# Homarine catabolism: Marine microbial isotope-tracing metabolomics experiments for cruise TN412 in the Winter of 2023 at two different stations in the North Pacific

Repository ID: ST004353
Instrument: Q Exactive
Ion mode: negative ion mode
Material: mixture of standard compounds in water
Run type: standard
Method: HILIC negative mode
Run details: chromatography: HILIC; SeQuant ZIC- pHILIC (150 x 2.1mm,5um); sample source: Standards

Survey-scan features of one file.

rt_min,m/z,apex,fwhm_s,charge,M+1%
15.21,152.917,1.2e5,14,-,-
15.21,151.070,8.0e4,26,-,-
15.21,218.105,7.1e4,74,-,-
15.21,189.041,5.8e4,42,-,-
15.22,145.040,4.1e4,5,-,-
15.24,98.955,2.2e5,17,-,-
15.24,118.941,2.0e5,17,-,-
15.24,131.043,8.5e4,57,-,-
15.24,89.023,7.0e4,54,-,-
15.24,97.958,6.0e4,15,-,-
15.25,134.054,5.8e4,14,-,-
15.25,138.937,4.9e4,12,-,-
15.27,134.059,4.4e4,10,-,-
15.29,136.939,3.3e5,18,-,-
15.29,135.944,1.5e5,180,-,-
15.29,109.941,4.0e4,11,-,-
15.32,210.908,7.5e4,17,-,-
15.33,92.049,1.4e5,139,-,-
15.33,96.976,6.2e4,17,-,-
15.35,212.018,4.4e4,8,-,-
15.35,148.112,4.2e4,6,-,-
15.36,87.019,6.3e4,34,-,-
15.36,103.029,6.1e4,18,-,-
15.36,68.024,5.3e4,8,-,-
15.36,69.016,5.2e4,7,-,-
15.36,244.084,4.1e4,8,-,-
15.38,241.084,7.1e4,20,-,-
15.38,134.059,4.3e4,5,-,-
15.39,76.987,4.6e5,7,-,-
15.39,78.958,1.5e5,11,-,-
15.39,66.017,7.4e4,25,-,-
15.39,96.032,5.1e4,15,-,-
15.39,109.051,4.6e4,18,-,-
15.39,192.077,4.4e4,6,-,-
15.41,76.003,1.8e5,10,-,-
15.41,113.035,1.8e5,9,-,-
15.41,87.008,1.3e5,14,-,-
15.41,166.974,1.0e5,12,-,-
15.41,149.054,8.1e4,9,-,-
15.41,242.105,7.6e4,33,-,-
15.41,155.045,6.7e4,6,-,-
15.41,126.019,4.7e4,12,-,-
15.41,129.045,4.0e4,20,-,-
15.42,121.040,4.9e5,9,-,-
15.42,125.035,3.4e5,9,-,-
15.42,134.071,2.2e5,16,-,-
15.42,166.061,2.0e5,9,-,-
15.42,98.035,1.9e5,10,-,-
15.42,139.050,1.8e5,12,-,-
15.42,150.030,1.6e5,15,-,-
15.42,137.046,1.3e5,24,-,-
15.42,107.037,1.2e5,25,-,-
15.42,117.045,1.1e5,8,-,-
15.42,162.030,9.1e4,11,-,-
15.42,207.088,8.7e4,11,-,-
15.42,100.003,7.1e4,50,-,-
15.42,217.073,6.9e4,17,-,-
15.42,163.051,6.0e4,9,-,-
15.42,125.071,5.7e4,7,-,-
15.42,92.013,5.7e4,19,-,-
15.42,187.081,5.6e4,6,-,-
15.42,149.082,5.5e4,13,-,-
15.42,137.071,5.2e4,21,-,-
15.42,122.054,5.1e4,12,-,-
15.42,168.077,5.0e4,6,-,-
15.42,192.089,4.7e4,6,-,-
15.42,178.073,4.5e4,16,-,-
15.42,215.068,4.5e4,13,-,-
15.42,211.062,4.4e4,6,-,-
15.42,226.933,4.3e4,16,-,-
15.42,190.081,4.2e4,7,-,-
15.42,165.066,4.0e4,4,-,-
15.44,117.020,1.0e5,9,-,-
15.44,137.054,8.0e4,8,-,-
15.44,167.057,7.9e4,7,-,-
15.44,85.003,6.0e4,11,-,-
15.44,237.089,5.8e4,13,-,-
15.44,109.003,5.3e4,9,-,-
15.44,163.070,4.8e4,12,-,-
15.44,151.070,4.6e4,14,-,-
15.44,182.056,4.3e4,7,-,-
15.44,115.003,4.2e4,56,-,-
15.44,111.038,4.1e4,5,-,-
15.47,197.083,5.8e4,10,-,-
15.47,211.912,4.4e4,14,-,-
15.50,107.049,5.0e4,12,-,-
15.50,94.963,4.2e4,15,-,-
15.52,108.032,4.6e4,16,-,-
15.55,128.967,1.0e5,11,-,-
15.58,111.008,2.3e5,5,-,-
15.58,164.057,4.0e4,7,-,-
15.59,88.987,2.3e5,11,-,-
15.61,61.001,2.8e5,8,-,-
15.63,61.017,4.7e5,6,-,-
15.63,61.036,9.1e4,113,-,-
15.63,283.637,4.0e4,22,-,-
15.64,61.001,4.4e5,19,-,-
15.64,192.077,5.3e4,15,-,-
15.64,122.966,5.2e4,25,-,-
15.64,123.067,5.0e4,29,-,-
